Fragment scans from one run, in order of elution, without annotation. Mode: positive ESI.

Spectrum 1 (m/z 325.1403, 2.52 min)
s, above 25% of base peak | 325.1418
m, 5-25% | 279.1353 307.1273
w, below 5% | 224.0914 261.1224 262.1088 263.1402 264.1235 265.1191 279.1028 280.1195 289.1160 290.1045 293.1111 293.1616 296.1127 306.0976 306.1339 307.0954 307.1682 308.1139 310.1528

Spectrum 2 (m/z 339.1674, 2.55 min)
s, above 25% of base peak | 226.0815 277.1654 321.1493
m, 5-25% | 236.0659 267.1810 279.1691 295.1758 307.1282 311.1720 321.1093 321.1848 324.1685
w, below 5% | 52.9873 91.9224 135.1013 137.9720 279.0994

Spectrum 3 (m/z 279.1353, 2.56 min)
s, above 25% of base peak | 279.1335
m, 5-25% | 261.1225
w, below 5% | 163.0859 219.1134 233.0964 233.1286 234.1111 235.1431 243.1112 247.1070 251.1059 251.1394 261.0878 261.1576 262.1054 265.0815

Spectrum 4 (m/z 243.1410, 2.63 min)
s, above 25% of base peak | 243.1399
w, below 5% | 100.1115 149.0955 197.0955 201.1315 215.0704 215.1074 225.0902 225.1280

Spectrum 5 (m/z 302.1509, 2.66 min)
s, above 25% of base peak | 302.1506
m, 5-25% | 302.1754 302.2110
w, below 5% | 301.1176 301.1536 301.1904 302.1012

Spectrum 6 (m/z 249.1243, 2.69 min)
s, above 25% of base peak | 231.1121 249.1229
w, below 5% | 221.1288 231.0773 232.0953

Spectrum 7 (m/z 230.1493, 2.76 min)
s, above 25% of base peak | 230.1499
m, 5-25% | 230.0141 230.0787 230.0971 230.1184
w, below 5% | 230.0445 230.1864

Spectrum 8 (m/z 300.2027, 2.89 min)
s, above 25% of base peak | 300.2010
m, 5-25% | 240.1573 254.1286 282.1722
w, below 5% | 86.9270 101.0046 139.0749 148.9434 155.0819 157.0761 161.0234 172.7934 182.0501 185.0714 228.0385 240.0863 254.1740 256.1467 264.1625 282.1475 282.2083 286.9669

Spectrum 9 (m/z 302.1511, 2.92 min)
s, above 25% of base peak | 302.1497
m, 5-25% | 302.1749 302.2106
w, below 5% | 301.1181 301.1520 301.1907 302.1009

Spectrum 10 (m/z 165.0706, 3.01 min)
s, above 25% of base peak | 165.0690
w, below 5% | 119.0849 123.0797 137.0593 137.0956 147.0802

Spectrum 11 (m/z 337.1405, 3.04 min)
s, above 25% of base peak | 337.1385
m, 5-25% | 291.1326 305.1120 319.0909 319.1274 319.1642
w, below 5% | 231.1011 259.1056 261.1228 273.1198 275.1393 277.1175 287.1024 287.1370 291.0985 292.1163 293.1495 295.1290 301.1159 305.1479 309.1459 320.1147

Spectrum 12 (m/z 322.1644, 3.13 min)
s, above 25% of base peak | 322.1655
m, 5-25% | 304.1189
w, below 5% | 188.0818 244.0965 248.0914 258.1125 260.1282 262.1075 276.0862 276.1195 290.1026 294.1349 304.0823 304.1555 304.1915

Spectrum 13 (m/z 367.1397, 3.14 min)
s, above 25% of base peak | 307.1303 321.1476 335.1245 349.1027 349.1397 349.1776
m, 5-25% | 114.0841 151.1817 182.8625 195.0644 278.1413 289.1108 293.1477 303.1297 304.1177 305.1511 323.1634 331.0917 331.1277 332.1122 339.1566 350.1248

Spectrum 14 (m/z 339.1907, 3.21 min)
s, above 25% of base peak | 187.1114 204.1378 307.1277 321.1469 322.1360
m, 5-25% | 105.0700 112.1438 145.1015 145.9118 151.8709 172.2138 195.0651 247.1093 250.9689 261.1249 293.1182 303.1362 308.1447 311.1000 311.1374 321.1847 324.1698

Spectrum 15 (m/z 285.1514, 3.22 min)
s, above 25% of base peak | 285.1543
m, 5-25% | 225.1303
w, below 5% | 119.0855 143.8837 195.1391 226.2030 242.0822 249.1508

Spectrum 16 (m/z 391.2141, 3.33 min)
s, above 25% of base peak | 311.1839 345.1452 359.1597 373.1396 373.1766
m, 5-25% | 53.9138 61.9819 78.9409 84.0774 124.1589 145.8102 150.0045 196.1423 196.8163 252.0722 373.1000

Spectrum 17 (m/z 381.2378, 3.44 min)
s, above 25% of base peak | 381.2397
m, 5-25% | 229.1579 246.1846
w, below 5% | 95.0850 105.0694 109.1008 118.0498 119.0849 187.1474 201.1630 211.1466 277.9803 363.2267

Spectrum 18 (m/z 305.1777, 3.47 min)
s, above 25% of base peak | 99.0806 143.1071 243.1589 245.0922 273.1237 287.1408
m, 5-25% | 101.0594 122.8727 183.1000 235.8381 245.1279 259.1093 263.1068 273.0897 277.1206 286.6988 287.1044 288.1373

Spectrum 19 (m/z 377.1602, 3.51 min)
s, above 25% of base peak | 317.1513 345.1450 359.1223 359.1612
m, 5-25% | 65.8932 74.0152 76.8725 94.9796 158.8690 211.0774 230.8904 262.2460 268.9506 272.1313 303.7868 304.9885 331.1297 340.4105 350.7266 359.1996

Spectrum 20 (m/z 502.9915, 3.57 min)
s, above 25% of base peak | 55.9149 57.9057 62.0108 107.0113 114.0775 136.0865 148.1104 151.9748 155.8484 195.7975 261.9529 283.0896 295.9399 314.8636 328.1866 345.1286 349.2340 484.2076 485.1964

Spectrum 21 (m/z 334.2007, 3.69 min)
s, above 25% of base peak | 334.2005
w, below 5% | 316.1897

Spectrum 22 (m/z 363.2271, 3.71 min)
s, above 25% of base peak | 363.2286
m, 5-25% | 319.2002
w, below 5% | 77.8877 95.0850 105.0692 109.1008 118.0492 119.0847 201.1631 211.1483 217.1586 229.1578 245.1521 246.1842 331.1304 331.1666 345.1436 345.1832

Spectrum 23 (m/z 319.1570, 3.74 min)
s, above 25% of base peak | 319.2003
m, 5-25% | 318.1655 318.2048 319.1290 319.1658
w, below 5% | 318.2397 319.0489 319.1049 319.2364 319.2668

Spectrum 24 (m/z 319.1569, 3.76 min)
s, above 25% of base peak | 259.1091 273.1253 287.1400 301.1187 301.1555

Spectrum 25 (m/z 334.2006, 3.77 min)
s, above 25% of base peak | 334.2020
w, below 5% | 215.1278 316.1211 316.1565 316.1866

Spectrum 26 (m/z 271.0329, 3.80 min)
s, above 25% of base peak | 156.0108
m, 5-25% | 108.0438 116.0272
w, below 5% | 174.0219

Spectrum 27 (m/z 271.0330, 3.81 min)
s, above 25% of base peak | 156.0109
m, 5-25% | 108.0437 116.0274 225.0903 243.1115 251.0486 271.0331
w, below 5% | 174.0201 174.9423 197.0961 211.1112 224.0823 225.1272 225.1593 226.1058 227.1424 229.1226 243.1389 253.0970 253.2005 259.0518 265.0634

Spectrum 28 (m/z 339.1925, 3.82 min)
s, above 25% of base peak | 339.1910
m, 5-25% | 324.1665
w, below 5% | 251.1376 265.1541 309.1445 321.1487 324.1172

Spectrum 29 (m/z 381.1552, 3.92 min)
s, above 25% of base peak | 321.1447 349.1387 363.1559 363.1999
m, 5-25% | 74.9996 88.0488 101.9300 153.8829 220.1003 289.1170 296.6910 321.1095 331.0900 331.1247 335.1265 335.1594 336.1189 337.1757 349.1015 349.1743 363.1173 363.2346

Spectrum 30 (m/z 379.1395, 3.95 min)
s, above 25% of base peak | 347.1584 361.1776
m, 5-25% | 315.1331 319.1645 333.1451 340.8321 347.1230 361.1383 364.0266
w, below 5% | 153.0181 197.8597 208.7657 244.2665 270.3022 291.2730 300.7818 319.2875 330.9834 333.0770 352.1200 353.6919 372.2867

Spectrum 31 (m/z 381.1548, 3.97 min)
s, above 25% of base peak | 299.1261 321.1404 331.1271 335.1584 349.1389 349.1762 363.1513 363.1924
m, 5-25% | 164.0701 193.0841 215.1044 271.1323 289.1111 303.0941 303.1293 307.1251 317.1112 317.1433 335.1988 345.1414 353.1709 364.1393

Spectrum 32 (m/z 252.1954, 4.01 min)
s, above 25% of base peak | 252.1946
w, below 5% | 220.1682 234.1118

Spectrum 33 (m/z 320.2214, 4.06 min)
s, above 25% of base peak | 320.2233
w, below 5% | 260.2003 278.2102 302.2111

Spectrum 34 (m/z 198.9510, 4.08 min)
s, above 25% of base peak | 198.9494
m, 5-25% | 187.0535 193.0642
w, below 5% | 119.0237 155.0485 163.0535 165.0692 169.0641 170.9544 174.0451 175.0537 179.0483 189.0699

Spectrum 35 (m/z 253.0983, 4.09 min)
s, above 25% of base peak | 253.0990
w, below 5% | 211.0858 225.1277 235.0860 244.1813

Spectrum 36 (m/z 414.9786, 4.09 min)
s, above 25% of base peak | 66.9024 77.1036 109.0817 119.0347 127.1251 138.0709 149.9544 150.0027 154.1875 174.9641 176.0111 227.1690 233.0977 254.7402 279.1555 288.7541 318.9349 369.1773 371.6800 383.1200 397.1740

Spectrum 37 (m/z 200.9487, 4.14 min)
s, above 25% of base peak | 177.0693 195.0802 200.9474
m, 5-25% | 176.0614 189.0698
w, below 5% | 191.0854

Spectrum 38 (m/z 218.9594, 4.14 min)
s, above 25% of base peak | 190.1226 195.0225 203.0842 209.0389

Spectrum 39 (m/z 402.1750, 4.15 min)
s, above 25% of base peak | 236.1476 237.2377 241.1497 255.0283 323.6832 370.1770 384.1535
m, 5-25% | 60.9063 94.9062 277.1127

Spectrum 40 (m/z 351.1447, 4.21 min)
s, above 25% of base peak | 259.1078 287.1392 291.1346 305.1157 309.1100 319.1299 319.1656 333.1062 333.1460 333.1842
m, 5-25% | 62.0242 115.9439 120.9481 128.0809 161.0961 277.1211 291.1000 301.0840 305.1537 315.1334 319.0925 323.1310

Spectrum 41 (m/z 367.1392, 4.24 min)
s, above 25% of base peak | 367.1351
m, 5-25% | 182.1533 185.9486 293.1510 307.1338 321.7636 322.1402 325.1527 335.1248 339.1680 349.1416 349.1823 349.2171
w, below 5% | 61.9421 109.0501 179.1098 250.1803 284.2172 349.0862

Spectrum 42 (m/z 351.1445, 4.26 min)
s, above 25% of base peak | 88.0424 89.1187 98.9973 125.8836 153.9945 186.0422 277.1190 291.1309 301.1184 305.1154 305.1485 309.1060 318.7416 319.1270 319.1643 321.1928 323.1272 323.1639 333.1052 333.1441 333.1800 342.7332

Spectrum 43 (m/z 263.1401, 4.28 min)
s, above 25% of base peak | 263.1384
w, below 5% | 152.0700 219.1501 231.1478 245.1301

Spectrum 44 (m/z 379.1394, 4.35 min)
s, above 25% of base peak | 379.1397
m, 5-25% | 333.1501 347.2724 361.1376 361.1783 361.2137
w, below 5% | 58.0841 72.0672 83.0637 104.1343 127.1330 215.8077 317.9882 347.1605 364.0419

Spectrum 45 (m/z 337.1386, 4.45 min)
s, above 25% of base peak | 245.0913 287.1015 305.1122 337.1425
m, 5-25% | 217.0966 241.0957 242.0806 259.1073 277.1175
w, below 5% | 233.0920 244.0987 245.0560 270.0743 291.1352 305.1500 319.1672

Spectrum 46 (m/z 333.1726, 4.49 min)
s, above 25% of base peak | 58.9422 65.9954 69.0686 75.9226 82.9743 92.0770 92.9055 171.1006 173.1320 287.1033 289.1532 301.1169 315.0982 315.1316 315.1702 331.0510

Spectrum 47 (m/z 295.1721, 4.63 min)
s, above 25% of base peak | 295.1716
w, below 5% | 107.0851 125.0956 137.0416 143.0521 143.0854 161.0956 171.1170 191.0870

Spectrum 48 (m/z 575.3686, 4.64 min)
s, above 25% of base peak | 575.3695
m, 5-25% | 160.1112 312.2319
w, below 5% | 52.0704 63.9290 77.0945 81.9187 116.0709 146.9810 154.9253 164.8253 197.0999 209.1740 221.0930 298.2361 382.6954 422.2171 429.1574 478.0363 556.2067 556.3627 557.2253

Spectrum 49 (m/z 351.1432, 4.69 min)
s, above 25% of base peak | 62.0951 66.9013 83.8803 84.0784 86.9496 150.8122 152.8419 177.0406 212.0544 260.0442 282.1546 283.1553 283.2399 291.1352 295.1352 319.0927 319.1311 323.1328 333.1095 333.1452 333.1832 346.2360

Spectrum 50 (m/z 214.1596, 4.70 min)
s, above 25% of base peak | 214.1580
w, below 5% | 194.0594

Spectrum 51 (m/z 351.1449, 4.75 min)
s, above 25% of base peak | 282.1526 283.1543 291.1356 333.1444
m, 5-25% | 221.0566 240.9059 305.1141 319.0937 319.1306 333.2206 342.8443

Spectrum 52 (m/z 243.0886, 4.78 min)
s, above 25% of base peak | 243.0864
w, below 5% | 172.0864 174.1022 216.0760 218.0909

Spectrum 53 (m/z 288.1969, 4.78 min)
s, above 25% of base peak | 288.1947
w, below 5% | 263.9984 270.1844 279.0220

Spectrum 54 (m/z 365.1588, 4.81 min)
s, above 25% of base peak | 365.1552
m, 5-25% | 333.1440 333.1802
w, below 5% | 66.9434 81.8975 86.0820 125.8879 286.8279 305.1160 337.1056 347.1608

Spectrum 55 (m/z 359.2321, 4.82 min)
s, above 25% of base peak | 359.2347
m, 5-25% | 135.0798 205.1327
w, below 5% | 96.0803 107.0849 122.0961 133.1000 136.1117 149.0958 160.1119 161.0953 164.1063 176.1069 178.1222 188.1067 196.1329 223.1433 251.1382 312.1947 315.2430 341.2202 342.2061

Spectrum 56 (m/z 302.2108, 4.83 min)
s, above 25% of base peak | 302.2102
w, below 5% | 229.1830 290.0118

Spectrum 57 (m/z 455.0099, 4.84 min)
s, above 25% of base peak | 61.9333 101.9553 108.8890 114.0415 156.9957 220.9559 236.8958 267.9153 275.1938 294.8214 408.1566 436.1921

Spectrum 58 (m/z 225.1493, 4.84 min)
s, above 25% of base peak | 205.0641 219.0797
m, 5-25% | 177.0686 200.0626 201.0687 213.0697 222.0459

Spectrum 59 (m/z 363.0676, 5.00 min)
s, above 25% of base peak | 191.0888 219.7682 255.1139 288.9131 289.1575 303.0996 303.1341 331.1301 331.1665 345.2195 345.2531
m, 5-25% | 101.9493 103.8857 123.0338 172.8053 194.8665 291.1391 300.9688 322.2792 361.0594

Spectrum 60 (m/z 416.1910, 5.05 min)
s, above 25% of base peak | 55.0747 58.9853 62.9315 73.9189 141.0687 175.1105 186.2286 193.1221 193.9811 291.1949 293.1267 316.0793 333.7131 353.2292 354.3619 384.1500

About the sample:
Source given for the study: environmental samples
Instrument: LTQ Orbitrap Elite
Study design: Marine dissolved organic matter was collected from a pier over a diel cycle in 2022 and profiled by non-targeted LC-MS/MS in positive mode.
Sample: material: seawater dissolved organic matter; method: positive mode DDA LC-MS/MS, LTQ Orbitrap Elite; extract: PPL solid-phase extraction; setting: coastal pier, diel sampling
Study: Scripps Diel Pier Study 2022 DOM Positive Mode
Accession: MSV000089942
